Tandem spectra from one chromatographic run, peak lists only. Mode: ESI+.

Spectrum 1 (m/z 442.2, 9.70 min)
{"peaks": [[55.8,102],[56.8,100],[69.7,104],[70.7,999],[72.7,470],[74.7,83],[84.6,145],[86.6,456],[91.5,79],[99.5,98],[101.5,138],[108.4,100],[116.3,281],[120.3,98],[127.3,79],[136.2,116],[147.1,94],[157.1,85],[167.0,96],[172.0,90],[178.9,65],[183.0,140],[191.9,81],[194.9,71],[196.9,134],[200.9,67],[211.9,142],[212.9,116],[217.9,85],[230.9,108],[243.9,132],[250.9,75],[264.9,106],[343.2,85],[364.9,98],[406.8,65]]}

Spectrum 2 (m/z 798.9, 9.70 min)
{"peaks": [[70.7,999],[71.7,32],[86.6,39],[91.5,28],[110.4,29],[119.3,37],[120.3,205],[127.3,200],[136.2,417],[137.2,52],[155.1,136],[216.9,30],[228.9,213],[229.9,29],[232.9,58],[244.9,33],[244.9,25],[260.9,78],[286.0,69],[383.6,241],[384.6,68],[408.8,24],[507.1,23],[532.5,81],[533.5,22],[565.1,52],[631.5,41],[798.9,656]]}

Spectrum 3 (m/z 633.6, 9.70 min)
{"peaks": [[70.7,999],[86.6,161],[110.4,45],[116.3,25],[120.3,95],[127.3,354],[138.2,25],[155.1,259],[183.0,171],[210.9,283],[211.9,58],[216.9,21],[228.9,36],[230.9,37],[243.9,25],[283.9,59],[302.0,59],[328.2,344],[329.2,33],[330.2,20],[371.4,25],[399.7,30],[400.7,24],[476.7,25],[514.2,25],[633.6,37]]}

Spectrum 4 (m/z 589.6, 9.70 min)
{"peaks": [[70.7,999],[71.7,127],[72.7,150],[84.6,100],[86.6,199],[87.6,75],[120.3,102],[126.3,50],[127.3,68],[136.2,284],[155.1,189],[170.0,78],[183.0,173],[186.9,51],[194.9,57],[211.9,153],[216.9,60],[228.9,57],[229.9,137],[234.9,185],[243.9,84],[244.9,115],[262.9,80],[262.9,58],[283.9,65],[284.9,65],[301.0,412],[302.0,49],[337.2,80],[360.3,63],[365.4,135],[373.5,53],[445.2,47],[447.7,56],[514.2,62],[543.6,49]]}

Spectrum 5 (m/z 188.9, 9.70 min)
{"peaks": [[70.7,69],[77.6,107],[79.5,44],[81.5,77],[89.5,65],[91.5,361],[105.3,69],[106.4,50],[115.3,117],[116.3,31],[116.3,79],[117.3,86],[118.3,107],[119.3,48],[128.2,56],[142.2,56],[143.2,67],[144.2,159],[147.1,50],[147.2,31],[154.1,38],[155.1,65],[169.0,88],[170.0,157],[171.0,631],[172.0,42],[189.0,999]]}

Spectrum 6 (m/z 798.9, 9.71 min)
{"peaks": [[70.7,999],[71.7,42],[86.6,36],[98.5,77],[119.3,21],[120.3,239],[127.3,193],[136.2,453],[137.2,26],[155.1,148],[156.1,23],[183.0,29],[216.9,50],[228.9,321],[229.9,24],[232.9,110],[244.9,38],[260.9,133],[286.0,69],[383.6,358],[384.6,76],[507.1,29],[532.5,71],[533.5,27],[565.1,35],[631.5,35],[798.9,790]]}

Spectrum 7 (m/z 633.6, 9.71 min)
{"peaks": [[70.7,999],[71.7,26],[72.7,24],[86.6,198],[102.4,20],[120.3,150],[127.3,287],[128.3,25],[132.2,46],[147.1,26],[155.1,291],[156.1,28],[183.0,232],[184.0,42],[210.9,323],[211.9,39],[214.9,31],[216.9,28],[228.9,31],[230.9,35],[244.9,43],[273.9,21],[283.9,50],[302.0,63],[328.2,515],[329.2,120],[371.4,24],[399.7,70],[476.7,31],[485.8,32],[514.2,75],[515.2,20],[575.3,22],[633.6,60]]}

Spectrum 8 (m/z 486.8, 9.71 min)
{"peaks": [[70.7,501],[72.7,54],[73.7,35],[84.6,38],[86.6,128],[105.4,266],[110.4,85],[115.3,40],[116.3,78],[117.3,37],[120.3,47],[127.3,40],[127.7,46],[130.2,63],[132.2,999],[133.2,142],[144.1,29],[166.0,36],[167.0,32],[171.1,27],[186.9,26],[200.9,511],[202.0,50],[210.9,31],[228.9,350],[228.9,47],[229.9,62],[240.9,178],[241.9,58],[244.9,73],[245.9,37],[256.9,400],[257.9,75],[359.0,29],[410.9,30],[486.8,30]]}

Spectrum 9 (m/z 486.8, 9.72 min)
{"peaks": [[70.7,975],[72.7,78],[74.7,87],[84.6,107],[91.5,83],[100.5,77],[104.4,54],[105.4,373],[115.3,42],[117.3,181],[120.3,76],[130.2,91],[132.2,999],[133.2,110],[134.2,43],[141.2,33],[172.1,42],[173.0,35],[194.9,37],[197.0,75],[200.9,924],[201.9,77],[208.9,34],[210.9,55],[228.9,414],[228.9,62],[229.9,51],[240.9,228],[243.9,47],[244.9,54],[256.9,393],[257.9,106],[258.9,32],[273.9,34],[353.4,33],[388.6,74]]}

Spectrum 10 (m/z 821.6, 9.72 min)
{"peaks": [[70.7,473],[72.7,108],[84.6,58],[86.6,181],[120.3,52],[126.3,47],[136.2,52],[155.1,51],[183.0,50],[187.9,50],[192.9,50],[194.9,136],[196.9,85],[211.9,128],[229.9,52],[239.8,60],[243.9,68],[244.9,54],[248.8,137],[291.9,95],[359.3,44],[396.6,72],[398.6,57],[405.7,81],[438.1,62],[440.1,93],[466.4,79],[494.8,75],[535.5,49],[536.5,83],[537.6,54],[538.6,115],[539.6,47],[675.0,71],[706.2,52],[821.6,999]]}

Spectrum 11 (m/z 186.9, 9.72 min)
{"peaks": [[51.8,42],[57.7,46],[61.8,354],[63.7,46],[63.7,45],[65.7,56],[68.7,77],[72.6,60],[73.6,49],[83.6,49],[89.5,63],[90.5,56],[103.4,50],[110.4,48],[116.3,100],[117.3,59],[140.2,21],[142.2,39],[144.2,31],[156.1,71],[171.0,28],[184.9,35],[186.9,999]]}

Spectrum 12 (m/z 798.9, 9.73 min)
{"peaks": [[70.7,736],[71.7,16],[98.5,25],[116.3,18],[119.3,27],[120.3,235],[121.3,22],[126.3,15],[127.3,173],[136.2,360],[137.2,28],[155.1,103],[183.0,29],[216.9,45],[228.9,338],[229.9,60],[232.9,91],[233.9,20],[244.9,46],[260.9,142],[261.9,17],[286.0,70],[383.6,322],[384.6,57],[408.8,44],[532.5,49],[565.1,38],[631.5,42],[798.9,999]]}

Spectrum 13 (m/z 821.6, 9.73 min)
{"peaks": [[70.7,379],[72.7,50],[74.7,38],[84.6,32],[86.6,105],[101.5,47],[149.1,37],[155.1,55],[167.0,69],[169.1,37],[185.0,36],[194.9,107],[245.9,54],[247.9,38],[248.8,38],[288.9,51],[289.9,32],[291.9,154],[292.9,33],[296.9,38],[314.1,39],[362.3,49],[368.3,34],[392.6,35],[393.6,45],[396.6,32],[397.6,33],[405.7,69],[438.1,64],[439.1,35],[440.1,81],[537.6,35],[538.6,131],[590.6,45],[705.2,58],[821.6,999]]}

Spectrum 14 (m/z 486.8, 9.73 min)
{"peaks": [[70.7,754],[71.7,33],[72.7,108],[84.6,33],[86.6,94],[102.4,95],[105.4,140],[110.4,35],[116.3,71],[117.3,77],[120.3,40],[130.2,66],[132.2,31],[132.2,999],[133.2,76],[144.2,28],[174.0,33],[187.0,37],[195.0,39],[196.9,58],[200.9,360],[201.9,51],[205.9,30],[218.3,38],[228.9,252],[228.9,27],[229.9,100],[240.9,162],[242.9,42],[244.9,42],[256.9,453],[257.9,43],[258.8,28],[354.3,27],[388.6,58],[408.2,30]]}

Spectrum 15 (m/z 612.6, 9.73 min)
{"peaks": [[70.7,999],[72.7,198],[86.6,333],[110.4,229],[116.3,533],[120.3,72],[126.3,82],[129.3,49],[136.2,133],[143.2,152],[155.1,46],[171.0,79],[183.0,103],[198.9,62],[210.9,47],[214.9,90],[216.9,189],[225.9,111],[228.9,124],[229.9,71],[230.8,50],[243.9,55],[244.9,52],[326.1,78],[364.3,51],[379.5,69],[410.3,90],[431.5,45],[449.9,45],[467.5,84],[468.0,57],[495.9,89],[514.2,51],[525.9,416],[526.4,96],[526.9,117]]}

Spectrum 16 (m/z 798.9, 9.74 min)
{"peaks": [[70.7,711],[71.7,25],[86.6,36],[98.5,23],[119.3,25],[120.3,158],[121.3,18],[127.3,187],[136.2,391],[137.2,31],[155.1,106],[183.0,27],[198.9,16],[216.9,53],[228.9,353],[229.9,31],[232.9,104],[239.9,15],[244.9,39],[251.9,16],[260.9,96],[286.0,74],[383.6,334],[384.6,88],[408.8,42],[507.1,26],[532.5,75],[533.5,16],[565.1,44],[566.1,16],[631.5,40],[632.5,15],[798.9,999]]}

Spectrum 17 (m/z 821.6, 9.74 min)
{"peaks": [[70.7,284],[86.6,96],[115.4,35],[120.3,51],[121.3,50],[194.9,141],[210.9,34],[215.9,33],[228.9,45],[229.9,66],[247.8,35],[248.8,53],[250.9,40],[264.9,41],[289.9,91],[290.9,62],[291.9,124],[296.0,44],[350.2,36],[362.3,48],[376.5,34],[391.6,41],[393.6,49],[405.7,46],[438.1,51],[439.1,37],[440.1,121],[467.4,44],[494.8,90],[536.5,48],[538.6,120],[539.6,35],[590.6,37],[705.2,71],[821.6,999],[821.6,43]]}

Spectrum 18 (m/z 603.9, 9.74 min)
{"peaks": [[70.7,999],[72.7,202],[74.7,55],[84.6,63],[86.6,172],[100.5,90],[102.4,49],[116.3,45],[120.3,142],[127.3,100],[133.2,58],[136.2,141],[155.1,99],[171.1,43],[182.9,41],[183.0,97],[185.0,41],[196.9,83],[198.9,63],[199.0,82],[200.0,38],[212.9,115],[216.9,61],[217.9,61],[218.9,55],[228.9,350],[229.9,400],[244.9,60],[251.9,39],[332.1,82],[337.2,40],[344.2,38],[362.4,58],[365.4,75],[372.4,96],[603.9,66]]}

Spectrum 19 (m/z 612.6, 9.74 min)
{"peaks": [[70.7,999],[72.7,196],[86.6,106],[87.6,58],[110.4,311],[116.3,569],[120.3,101],[126.3,69],[136.2,59],[141.2,63],[143.2,87],[155.1,103],[171.0,98],[194.9,56],[212.9,95],[216.9,168],[226.9,61],[228.9,109],[229.9,199],[243.9,64],[244.9,119],[248.8,63],[332.1,56],[346.2,65],[361.3,61],[372.9,49],[467.5,147],[478.6,59],[481.7,55],[496.4,69],[496.9,72],[514.2,82],[525.9,287],[526.4,269],[562.6,62],[583.4,55]]}

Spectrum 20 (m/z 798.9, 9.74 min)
{"peaks": [[70.7,643],[71.7,46],[72.7,14],[98.5,21],[119.3,25],[120.3,165],[127.3,158],[136.2,288],[137.2,42],[155.1,138],[183.0,24],[216.9,74],[228.9,349],[229.9,48],[232.9,98],[244.9,45],[260.9,94],[286.0,63],[287.0,14],[383.6,252],[384.6,65],[385.6,14],[408.8,16],[532.5,50],[533.5,21],[565.1,26],[631.5,48],[632.5,16],[798.9,999]]}

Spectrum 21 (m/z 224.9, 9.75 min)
{"peaks": [[69.7,48],[94.4,29],[95.5,40],[109.4,31],[113.3,55],[115.3,82],[116.3,42],[120.2,39],[121.3,29],[128.2,48],[129.2,33],[138.2,31],[154.1,508],[154.7,22],[155.1,47],[155.1,95],[156.1,57],[165.0,42],[179.9,34],[181.0,432],[182.0,735],[183.0,131],[187.9,47],[207.8,30],[208.8,18],[224.8,36],[224.8,23],[224.9,999],[224.9,39]]}

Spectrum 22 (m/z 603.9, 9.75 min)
{"peaks": [[70.7,999],[71.7,64],[72.7,177],[86.6,92],[98.5,35],[100.5,51],[120.3,106],[127.3,58],[136.2,252],[138.2,39],[147.1,43],[153.1,63],[155.1,194],[169.0,37],[171.1,70],[173.0,58],[197.0,56],[198.9,37],[199.0,64],[212.9,124],[216.9,94],[224.9,37],[228.9,299],[229.9,530],[230.8,49],[230.9,39],[232.9,40],[234.9,71],[243.9,33],[244.9,46],[263.9,38],[272.9,38],[332.1,78],[337.2,51],[372.4,71],[374.4,38]]}

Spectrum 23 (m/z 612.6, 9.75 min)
{"peaks": [[55.8,65],[70.7,999],[71.7,97],[72.7,636],[84.6,66],[86.6,142],[102.4,60],[110.4,294],[116.3,482],[120.3,73],[136.2,147],[155.1,114],[169.0,65],[171.0,84],[171.1,85],[172.0,53],[183.0,120],[198.9,52],[210.9,73],[216.9,216],[229.9,276],[230.8,63],[243.9,64],[244.9,68],[245.9,54],[410.8,58],[453.3,69],[453.8,56],[467.5,153],[468.0,65],[514.2,73],[525.6,61],[525.9,460],[526.4,302],[526.9,72],[562.5,57]]}

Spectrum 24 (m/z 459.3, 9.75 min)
{"peaks": [[61.8,112],[70.7,999],[71.7,40],[72.7,32],[86.6,78],[116.3,60],[154.1,45],[183.0,39],[201.9,87],[228.9,937],[229.8,31],[229.9,91]]}

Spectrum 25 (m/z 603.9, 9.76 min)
{"peaks": [[70.7,999],[71.7,55],[72.7,130],[84.6,32],[86.6,129],[100.5,39],[115.4,35],[116.3,57],[120.3,88],[126.3,31],[127.3,80],[129.3,47],[130.2,49],[133.2,33],[136.2,142],[155.1,142],[167.0,31],[167.0,32],[169.1,49],[171.1,56],[183.0,36],[197.0,124],[198.9,35],[199.0,35],[211.9,43],[212.9,67],[216.9,59],[226.9,79],[228.9,178],[229.9,411],[244.9,56],[332.1,77],[337.2,65],[365.4,37],[407.2,43],[603.9,69]]}

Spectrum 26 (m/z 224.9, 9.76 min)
{"peaks": [[81.6,41],[84.6,27],[105.4,36],[113.3,48],[115.3,50],[122.3,47],[125.2,33],[128.2,85],[128.2,42],[130.2,28],[140.1,57],[142.2,20],[146.7,15],[147.1,42],[154.1,260],[155.1,181],[156.1,26],[168.0,16],[172.0,38],[181.0,270],[182.0,593],[183.0,67],[194.9,16],[202.9,34],[204.9,21],[205.8,21],[206.8,85],[208.9,19],[224.8,27],[224.8,49],[224.9,999]]}

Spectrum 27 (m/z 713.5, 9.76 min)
{"peaks": [[70.7,933],[72.7,487],[86.6,216],[110.4,440],[116.3,590],[127.3,183],[128.3,162],[141.2,284],[155.1,336],[169.0,113],[183.0,121],[186.0,574],[210.9,130],[211.9,123],[211.9,93],[213.9,250],[222.9,100],[229.9,97],[229.9,96],[243.9,181],[266.9,95],[283.9,329],[366.4,144],[369.4,99],[376.5,90],[441.2,104],[499.0,135],[545.8,151],[546.3,97],[604.4,999],[604.9,639],[605.4,186],[654.5,140],[655.0,134],[655.6,107],[713.5,271]]}

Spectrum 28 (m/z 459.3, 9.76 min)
{"peaks": [[61.8,188],[70.7,926],[72.7,21],[86.6,26],[116.3,57],[154.1,26],[183.0,29],[201.9,117],[228.9,999],[229.8,21],[229.9,125]]}

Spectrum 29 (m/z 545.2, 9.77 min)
{"peaks": [[70.7,999],[71.7,77],[72.7,102],[74.7,49],[86.6,119],[87.6,29],[101.5,24],[110.4,47],[113.4,34],[116.3,29],[119.3,105],[130.2,36],[140.2,28],[168.0,24],[169.1,76],[170.1,35],[171.0,45],[177.9,25],[183.0,44],[194.9,32],[194.9,24],[196.9,69],[198.9,26],[228.9,105],[229.9,103],[230.9,30],[243.9,60],[251.9,28],[262.9,170],[263.9,39],[296.0,61],[360.3,264],[361.4,39],[498.0,29],[511.1,28],[529.5,29]]}

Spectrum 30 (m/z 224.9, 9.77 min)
{"peaks": [[70.7,60],[79.6,32],[91.5,50],[113.3,51],[115.3,67],[122.3,70],[128.2,54],[129.2,54],[130.2,51],[131.2,57],[133.2,38],[138.1,35],[139.1,35],[141.2,85],[144.1,53],[147.6,59],[154.1,169],[155.1,48],[155.1,162],[156.1,44],[157.0,53],[165.9,41],[166.9,68],[175.9,36],[181.0,307],[182.0,706],[183.0,60],[183.0,32],[197.8,35],[198.7,38],[204.9,32],[207.8,39],[224.8,36],[224.9,999],[224.9,30],[225.3,35]]}

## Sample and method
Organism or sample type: Pseudomonas aeruginosa
Acquired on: timsTOF Pro
Sample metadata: material: bacterial cell pellet; time: grown to OD600 about 2; strain: isolate MHH16050; extract: methanol; method: reversed-phase C18 LC-MS, ESI positive, timsTOF Pro; medium: LB medium
Title: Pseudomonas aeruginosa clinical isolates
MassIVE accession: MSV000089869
